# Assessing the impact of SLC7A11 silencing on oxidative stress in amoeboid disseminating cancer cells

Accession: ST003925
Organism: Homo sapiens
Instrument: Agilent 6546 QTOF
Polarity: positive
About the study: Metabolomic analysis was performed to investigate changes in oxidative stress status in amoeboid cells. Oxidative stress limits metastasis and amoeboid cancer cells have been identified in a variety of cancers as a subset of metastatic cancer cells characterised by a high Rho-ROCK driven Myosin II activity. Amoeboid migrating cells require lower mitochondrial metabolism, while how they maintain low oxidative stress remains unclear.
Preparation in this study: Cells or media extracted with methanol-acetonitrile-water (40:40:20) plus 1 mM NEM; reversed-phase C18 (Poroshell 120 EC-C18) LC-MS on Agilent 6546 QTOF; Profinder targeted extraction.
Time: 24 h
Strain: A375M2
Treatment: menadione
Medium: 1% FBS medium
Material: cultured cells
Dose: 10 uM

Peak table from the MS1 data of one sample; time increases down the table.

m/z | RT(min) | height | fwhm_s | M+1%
510.173 | 8.25 | 9.1e3 | 5 | -
433.533 | 8.25 | 8.3e3 | 16 | 66
436.180 | 8.25 | 7.5e3 | 10 | -
1512.300 | 8.25 | 7.5e3 | 16 | -
1317.362 | 8.25 | 6.6e3 | 15 | 48
213.067 | 8.25 | 6.1e3 | 16 | -
211.069 | 8.25 | 5.4e3 | 16 | -
463.190 | 8.27 | 9.6e3 | 7 | -
709.938 | 8.27 | 8.2e3 | 6 | -
126.061 | 8.27 | 7.8e3 | 18 | -
433.584 | 8.27 | 7.1e3 | 18 | 64
136.038 | 8.27 | 7.0e3 | 16 | -
339.200 | 8.27 | 6.0e3 | 5 | -
828.086 | 8.27 | 5.8e3 | 7 | -
140.015 | 8.27 | 5.4e3 | 16 | -
213.039 | 8.29 | 2.8e4 | 17 | 18
416.125 | 8.29 | 2.7e4 | 17 | -
340.093 | 8.29 | 1.8e4 | 17 | 21
160.041 | 8.29 | 1.7e4 | 17 | -
372.101 | 8.29 | 1.2e4 | 16 | -
214.032 | 8.29 | 1.1e4 | 18 | -
183.057 | 8.29 | 8.5e3 | 10 | -
269.073 | 8.29 | 8.4e3 | 16 | -
185.036 | 8.29 | 8.1e3 | 16 | -
709.795 | 8.29 | 7.6e3 | 6 | -
1321.368 | 8.29 | 7.2e3 | 16 | 37
1337.340 | 8.29 | 6.9e3 | 16 | -
185.044 | 8.29 | 6.7e3 | 16 | -
274.101 | 8.29 | 6.5e3 | 9 | -
229.062 | 8.29 | 5.9e3 | 15 | -
304.074 | 8.29 | 5.7e3 | 14 | -
1335.339 | 8.30 | 1.9e4 | 17 | -
362.756 | 8.30 | 1.5e4 | 6 | 43
1511.300 | 8.30 | 9.6e3 | 17 | -
438.091 | 8.30 | 9.3e3 | 20 | -
326.075 | 8.30 | 8.6e3 | 20 | -
724.503 | 8.30 | 8.2e3 | 5 | 49
1495.348 | 8.30 | 6.7e3 | 7 | 68
353.215 | 8.30 | 6.4e3 | 5 | -
828.096 | 8.30 | 6.2e3 | 5 | -
369.210 | 8.32 | 2.6e4 | 8 | 26
1079.172 | 8.32 | 2.4e4 | 18 | -
1063.205 | 8.32 | 1.6e4 | 9 | -
1255.130 | 8.32 | 5.6e3 | 7 | -
1065.200 | 8.32 | 5.3e3 | 18 | -
242.098 | 8.34 | 3.0e4 | 5 | -
521.304 | 8.34 | 2.3e4 | 5 | 30
197.988 | 8.34 | 1.7e4 | 10 | -
823.009 | 8.34 | 1.4e4 | 5 | 24
631.069 | 8.34 | 1.4e4 | 8 | -
476.208 | 8.34 | 1.1e4 | 4 | -
1101.147 | 8.34 | 9.7e3 | 5 | 51
633.057 | 8.34 | 9.6e3 | 20 | 35
536.267 | 8.34 | 8.2e3 | 5 | -
228.082 | 8.34 | 7.9e3 | 3 | -
1085.186 | 8.34 | 7.5e3 | 4 | -
294.103 | 8.34 | 7.0e3 | 4 | -
1117.119 | 8.34 | 7.0e3 | 7 | -
329.075 | 8.34 | 6.5e3 | 16 | -
562.176 | 8.34 | 5.8e3 | 15 | -
925.186 | 8.34 | 5.4e3 | 7 | -
396.257 | 8.35 | 2.5e4 | 6 | 21
477.098 | 8.35 | 2.5e4 | 5 | 23
258.168 | 8.35 | 2.3e4 | 7 | 23
653.058 | 8.35 | 1.3e4 | 6 | -
669.025 | 8.35 | 1.3e4 | 6 | 33
684.991 | 8.35 | 9.8e3 | 5 | -
257.054 | 8.35 | 7.6e3 | 5 | -
499.369 | 8.35 | 6.8e3 | 4 | -
860.953 | 8.35 | 6.5e3 | 5 | -
691.009 | 8.35 | 5.9e3 | 4 | -
493.064 | 8.35 | 5.9e3 | 6 | -
807.036 | 8.35 | 5.5e3 | 4 | -
844.986 | 8.37 | 7.1e3 | 8 | -
675.041 | 8.37 | 6.6e3 | 6 | -
499.082 | 8.37 | 6.5e3 | 5 | -
218.909 | 8.37 | 5.6e3 | 16 | -
121.990 | 8.37 | 5.5e3 | 12 | -
123.116 | 8.39 | 2.2e4 | 17 | -
469.360 | 8.39 | 1.9e4 | 5 | 28
397.303 | 8.39 | 1.4e4 | 5 | -
295.137 | 8.39 | 1.4e4 | 8 | 20
181.095 | 8.39 | 1.2e4 | 20 | -
321.149 | 8.39 | 6.8e3 | 11 | -
849.261 | 8.39 | 5.5e3 | 6 | -
768.531 | 8.40 | 2.5e4 | 5 | 56
235.117 | 8.40 | 1.2e4 | 10 | -
327.152 | 8.40 | 1.0e4 | 7 | -
119.034 | 8.40 | 9.8e3 | 6 | -
218.888 | 8.40 | 9.6e3 | 22 | -
849.095 | 8.40 | 9.2e3 | 9 | -
848.607 | 8.40 | 7.2e3 | 7 | 154
529.380 | 8.40 | 6.7e3 | 8 | -
376.891 | 8.40 | 6.1e3 | 17 | -
302.890 | 8.40 | 5.9e3 | 18 | -
286.173 | 8.40 | 5.4e3 | 9 | -
145.048 | 8.40 | 5.4e3 | 16 | -
390.879 | 8.42 | 3.4e4 | 19 | -
236.898 | 8.42 | 3.4e4 | 17 | -
298.094 | 8.42 | 3.2e4 | 5 | 25
1051.707 | 8.42 | 1.4e4 | 17 | 64
848.762 | 8.42 | 1.4e4 | 6 | -
229.153 | 8.42 | 1.0e4 | 7 | -
140.949 | 8.42 | 1.0e4 | 19 | -
390.245 | 8.42 | 8.5e3 | 5 | 23
848.596 | 8.42 | 8.2e3 | 7 | 136
258.880 | 8.42 | 8.0e3 | 19 | -
345.236 | 8.42 | 7.3e3 | 9 | -
118.927 | 8.42 | 7.3e3 | 18 | -
727.944 | 8.42 | 7.2e3 | 8 | -
727.807 | 8.42 | 7.1e3 | 7 | -
727.515 | 8.42 | 6.7e3 | 9 | -
372.868 | 8.42 | 6.0e3 | 47 | -
453.278 | 8.44 | 1.0e4 | 5 | -
727.659 | 8.44 | 9.0e3 | 8 | -
209.126 | 8.44 | 8.6e3 | 18 | -
200.928 | 8.45 | 5.4e3 | 20 | -
176.970 | 8.47 | 3.2e4 | 18 | -
828.081 | 8.47 | 3.0e4 | 5 | 62
724.505 | 8.47 | 2.6e4 | 5 | 35
198.939 | 8.47 | 1.8e4 | 19 | -
710.359 | 8.47 | 1.3e4 | 5 | -
295.091 | 8.47 | 1.2e4 | 6 | -
993.699 | 8.47 | 1.1e4 | 5 | -
218.938 | 8.47 | 1.0e4 | 19 | -
709.644 | 8.47 | 8.7e3 | 5 | -
993.497 | 8.47 | 8.1e3 | 7 | -
136.930 | 8.47 | 7.6e3 | 16 | -
541.343 | 8.47 | 7.2e3 | 7 | -
102.942 | 8.47 | 6.4e3 | 17 | -
857.744 | 8.47 | 6.4e3 | 4 | -
715.497 | 8.47 | 5.4e3 | 4 | -
102.925 | 8.49 | 2.9e4 | 18 | -
710.073 | 8.49 | 2.7e4 | 5 | -
709.930 | 8.49 | 2.6e4 | 5 | -
116.940 | 8.49 | 2.6e4 | 18 | -
827.916 | 8.49 | 2.6e4 | 6 | 110
710.217 | 8.49 | 2.1e4 | 6 | -
828.416 | 8.49 | 1.9e4 | 6 | -
293.042 | 8.49 | 1.8e4 | 16 | -
709.787 | 8.49 | 1.5e4 | 7 | -
578.362 | 8.49 | 1.2e4 | 8 | 36
397.215 | 8.49 | 1.1e4 | 6 | -
993.902 | 8.49 | 8.7e3 | 6 | -
645.394 | 8.49 | 5.4e3 | 6 | -
118.946 | 8.49 | 5.3e3 | 16 | -
275.107 | 8.50 | 1.1e4 | 10 | -
117.930 | 8.50 | 9.4e3 | 17 | -
335.240 | 8.50 | 9.0e3 | 5 | -
566.840 | 8.50 | 8.0e3 | 15 | -
993.298 | 8.50 | 7.5e3 | 8 | -
827.743 | 8.50 | 7.4e3 | 7 | -
827.750 | 8.50 | 6.9e3 | 7 | -
745.665 | 8.50 | 6.3e3 | 6 | -
245.147 | 8.50 | 5.8e3 | 17 | -
993.511 | 8.50 | 5.4e3 | 11 | -
209.090 | 8.52 | 3.3e4 | 18 | 17
144.101 | 8.52 | 2.8e4 | 10 | 15
255.095 | 8.52 | 2.4e4 | 17 | 20
438.268 | 8.52 | 1.8e4 | 5 | 25
180.928 | 8.52 | 1.6e4 | 18 | -
460.249 | 8.52 | 1.1e4 | 5 | -
490.985 | 8.52 | 6.3e3 | 14 | -
869.607 | 8.52 | 5.7e3 | 7 | 85
868.545 | 8.54 | 3.0e4 | 6 | 57
351.241 | 8.54 | 3.0e4 | 14 | 75
434.777 | 8.54 | 3.0e4 | 6 | 56
428.825 | 8.54 | 1.9e4 | 18 | -
469.004 | 8.54 | 1.5e4 | 16 | 17
565.311 | 8.54 | 1.3e4 | 11 | 34
548.370 | 8.54 | 1.3e4 | 10 | 76
233.166 | 8.54 | 8.8e3 | 10 | -
156.064 | 8.54 | 8.0e3 | 18 | -
604.787 | 8.54 | 6.0e3 | 16 | -
506.951 | 8.54 | 5.6e3 | 17 | -
249.155 | 8.55 | 1.9e4 | 6 | -
334.725 | 8.55 | 9.6e3 | 11 | 49
246.933 | 8.55 | 8.7e3 | 19 | -
340.743 | 8.55 | 7.7e3 | 4 | -
745.523 | 8.55 | 6.8e3 | 7 | -
282.891 | 8.55 | 6.5e3 | 17 | -
237.083 | 8.55 | 6.0e3 | 4 | -
341.244 | 8.55 | 5.9e3 | 4 | -
365.916 | 8.55 | 5.4e3 | 5 | 55
202.106 | 8.57 | 2.0e4 | 17 | -
406.782 | 8.57 | 1.9e4 | 6 | 52
576.364 | 8.57 | 1.3e4 | 4 | -
298.868 | 8.57 | 1.2e4 | 18 | -
376.772 | 8.57 | 1.1e4 | 4 | -
336.565 | 8.57 | 9.7e3 | 10 | 79
109.942 | 8.57 | 9.0e3 | 17 | -
457.291 | 8.57 | 7.6e3 | 5 | -
430.958 | 8.57 | 6.1e3 | 4 | 117
126.935 | 8.57 | 5.6e3 | 14 | -
295.126 | 8.59 | 2.0e4 | 4 | -
848.922 | 8.59 | 1.9e4 | 6 | 51
912.572 | 8.59 | 1.5e4 | 5 | 52
727.793 | 8.59 | 1.4e4 | 6 | -
727.937 | 8.59 | 1.3e4 | 6 | -
849.258 | 8.59 | 1.2e4 | 7 | -
